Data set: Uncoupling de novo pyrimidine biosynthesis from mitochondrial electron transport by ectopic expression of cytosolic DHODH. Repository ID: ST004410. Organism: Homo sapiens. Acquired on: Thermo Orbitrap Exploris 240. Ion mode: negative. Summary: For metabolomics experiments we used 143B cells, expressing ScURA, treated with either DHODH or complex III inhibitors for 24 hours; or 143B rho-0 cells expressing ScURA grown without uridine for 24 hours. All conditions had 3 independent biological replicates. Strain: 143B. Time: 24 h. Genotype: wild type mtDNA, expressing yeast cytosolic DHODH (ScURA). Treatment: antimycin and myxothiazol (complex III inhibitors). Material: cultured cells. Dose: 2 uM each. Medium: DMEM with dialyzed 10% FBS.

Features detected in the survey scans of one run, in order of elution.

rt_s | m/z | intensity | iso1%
268 | 60.986 | 7.8e5 | -
268 | 98.025 | 4.0e5 | -
268 | 124.991 | 2.7e5 | -
270 | 231.023 | 1.4e5 | -
270 | 102.064 | 1.3e5 | -
272 | 74.025 | 2.6e5 | -
273 | 166.994 | 1.6e5 | -
273 | 283.164 | 1.2e5 | -
274 | 187.072 | 7.6e5 | -
274 | 129.092 | 1.2e5 | -
275 | 221.155 | 1.6e5 | -
275 | 213.150 | 1.6e5 | -
275 | 256.240 | 1.7e5 | -
275 | 270.215 | 1.1e5 | -
277 | 171.139 | 4.9e5 | -
278 | 167.035 | 2.9e5 | -
278 | 116.035 | 1.7e5 | -
278 | 203.067 | 1.2e5 | -
279 | 102.064 | 1.2e5 | -
280 | 199.134 | 2.3e5 | -
280 | 167.058 | 1.6e5 | -
281 | 272.019 | 1.6e5 | -
281 | 121.030 | 1.5e5 | -
282 | 206.047 | 3.3e5 | -
282 | 131.071 | 1.5e5 | -
283 | 224.166 | 2.0e5 | -
284 | 269.249 | 2.3e5 | -
284 | 168.050 | 1.2e5 | -
285 | 194.906 | 4.3e5 | -
285 | 116.929 | 3.5e5 | -
285 | 102.056 | 1.4e5 | -
285 | 178.903 | 1.3e5 | -
285 | 239.059 | 1.1e5 | -
286 | 89.043 | 2.2e5 | -
286 | 143.108 | 1.9e5 | -
287 | 256.094 | 4.4e5 | -
287 | 308.057 | 1.4e5 | -
288 | 60.986 | 6.5e5 | -
289 | 98.967 | 1.4e5 | -
289 | 122.968 | 1.3e5 | -
289 | 319.077 | 6.0e5 | -
289 | 188.036 | 3.3e5 | -
289 | 359.068 | 1.5e5 | -
289 | 377.079 | 1.5e5 | -
290 | 184.961 | 3.1e5 | -
290 | 294.001 | 1.7e5 | -
290 | 281.161 | 1.5e5 | -
292 | 192.034 | 6.7e5 | -
292 | 182.964 | 6.1e5 | -
293 | 325.184 | 2.8e5 | -
293 | 238.128 | 2.2e5 | -
294 | 233.021 | 4.0e5 | -
294 | 96.009 | 9.7e4 | -
295 | 322.009 | 2.6e5 | -
295 | 271.228 | 1.8e5 | -
295 | 299.068 | 1.7e5 | -
296 | 213.186 | 2.1e5 | -
296 | 272.019 | 2.1e5 | -
297 | 173.082 | 1.7e5 | -
299 | 299.026 | 1.5e5 | -
299 | 169.123 | 1.2e5 | -
302 | 61.005 | 2.3e5 | -
302 | 213.150 | 1.6e5 | -
302 | 121.029 | 1.6e5 | -
302 | 115.004 | 4.1e5 | -
302 | 205.160 | 2.9e5 | -
302 | 185.155 | 2.6e5 | -
302 | 285.271 | 1.9e5 | -
303 | 168.050 | 1.4e5 | -
306 | 116.929 | 4.4e5 | -
306 | 194.906 | 2.4e5 | -
306 | 415.173 | 1.3e5 | -
307 | 60.999 | 6.2e5 | -
307 | 430.993 | 1.4e5 | -
308 | 100.986 | 2.8e5 | -
308 | 127.076 | 2.2e5 | -
309 | 171.066 | 1.5e6 | 14
309 | 226.068 | 2.0e5 | -
310 | 451.136 | 3.0e5 | -
310 | 323.041 | 2.8e5 | -
311 | 392.125 | 2.6e5 | -
311 | 224.165 | 2.0e5 | -
312 | 655.226 | 2.1e5 | -
313 | 429.154 | 1.0e6 | 19
313 | 60.986 | 6.3e5 | -
313 | 170.997 | 2.5e5 | -
313 | 199.134 | 1.5e5 | -
314 | 225.064 | 1.2e6 | -
314 | 414.170 | 6.8e5 | -
314 | 239.140 | 4.3e5 | -
314 | 265.057 | 3.5e5 | -
314 | 288.060 | 2.4e5 | -
314 | 89.043 | 2.4e5 | -
314 | 283.078 | 2.0e5 | -
314 | 414.107 | 2.0e5 | -
315 | 60.986 | 5.5e5 | -
315 | 226.864 | 3.9e5 | -
315 | 407.172 | 3.5e5 | -
315 | 640.242 | 2.1e5 | -
315 | 221.155 | 1.2e5 | -
316 | 129.092 | 1.5e5 | -
317 | 115.076 | 2.1e5 | -
317 | 122.968 | 1.4e5 | -
318 | 308.057 | 1.3e5 | -
320 | 166.994 | 1.6e5 | -
321 | 60.986 | 7.5e5 | -
321 | 60.999 | 7.3e5 | -
321 | 187.098 | 1.7e5 | -
321 | 270.216 | 1.1e5 | -
322 | 271.228 | 2.0e5 | -
323 | 199.000 | 2.6e5 | -
324 | 213.186 | 1.3e5 | -
325 | 87.045 | 2.4e5 | -
325 | 168.050 | 1.6e5 | -
325 | 175.072 | 9.4e4 | -
326 | 182.964 | 5.0e5 | -
326 | 165.041 | 2.6e5 | -
326 | 71.014 | 1.6e5 | -
327 | 235.121 | 2.8e5 | -
327 | 143.071 | 2.4e5 | -
327 | 308.057 | 1.8e5 | -
328 | 169.123 | 1.2e5 | -
329 | 281.160 | 1.8e5 | -
329 | 221.155 | 1.4e5 | -
331 | 131.071 | 1.3e5 | -
332 | 157.087 | 2.5e5 | -
332 | 185.155 | 2.2e5 | -
332 | 60.968 | 1.6e5 | -
333 | 96.009 | 1.4e5 | -
334 | 172.958 | 2.0e5 | -
337 | 182.964 | 6.3e5 | -
338 | 94.981 | 1.4e6 | -
338 | 296.074 | 3.5e5 | -
338 | 237.134 | 2.3e5 | -
338 | 143.108 | 1.9e5 | -
338 | 311.169 | 1.7e5 | -
340 | 76.970 | 1.8e5 | -
340 | 312.011 | 1.4e5 | -
341 | 61.000 | 6.1e5 | -
341 | 271.228 | 2.3e5 | -
342 | 101.024 | 3.3e5 | -
343 | 206.047 | 3.7e5 | -
343 | 165.041 | 2.1e5 | -
343 | 135.030 | 6.7e5 | -
344 | 60.986 | 5.0e5 | -
344 | 122.968 | 2.2e5 | -
345 | 60.981 | 2.4e5 | -
345 | 228.932 | 1.7e5 | -
345 | 178.903 | 1.5e5 | -
346 | 226.863 | 4.4e5 | -
346 | 115.076 | 2.1e5 | -
347 | 80.917 | 1.3e6 | -
347 | 205.160 | 1.9e5 | -
347 | 72.993 | 1.0e5 | -
349 | 60.991 | 8.1e5 | -
349 | 252.884 | 1.4e5 | -
350 | 140.919 | 4.4e5 | -
350 | 142.917 | 3.5e5 | -
351 | 60.986 | 5.4e5 | -
351 | 131.071 | 1.8e5 | -
353 | 254.882 | 1.9e5 | -
354 | 281.160 | 1.7e5 | -
354 | 213.186 | 1.4e5 | -
355 | 114.056 | 4.8e5 | -
356 | 206.067 | 2.1e5 | -
356 | 136.892 | 1.9e5 | -
356 | 185.155 | 1.8e5 | -
357 | 235.170 | 2.0e5 | -
358 | 372.117 | 1.6e5 | -
358 | 101.061 | 1.5e6 | -
358 | 92.928 | 6.6e5 | -
358 | 187.038 | 4.0e5 | -
358 | 170.997 | 2.1e5 | -
358 | 144.030 | 1.6e5 | -
359 | 281.078 | 2.7e5 | -
359 | 329.152 | 1.9e5 | -
359 | 213.150 | 1.7e5 | -
359 | 143.108 | 1.6e5 | -
360 | 60.986 | 5.7e5 | -
360 | 61.997 | 5.1e5 | -
360 | 193.037 | 8.6e4 | -
361 | 78.919 | 1.4e6 | -
361 | 92.928 | 9.2e5 | -
361 | 328.168 | 5.8e5 | 32
361 | 60.987 | 5.7e5 | -
361 | 293.176 | 4.9e5 | -
361 | 256.059 | 2.7e5 | -
361 | 199.000 | 2.0e5 | -
361 | 182.825 | 2.0e5 | -
361 | 161.046 | 1.6e5 | -
362 | 330.919 | 3.5e5 | -
362 | 374.115 | 2.2e5 | -
362 | 86.025 | 1.2e5 | -
363 | 192.034 | 7.7e5 | -
363 | 213.186 | 1.6e5 | -
364 | 226.863 | 3.6e5 | -
364 | 312.908 | 3.2e5 | -
364 | 273.101 | 3.0e5 | -
364 | 136.877 | 2.8e5 | -
364 | 205.083 | 1.8e5 | -
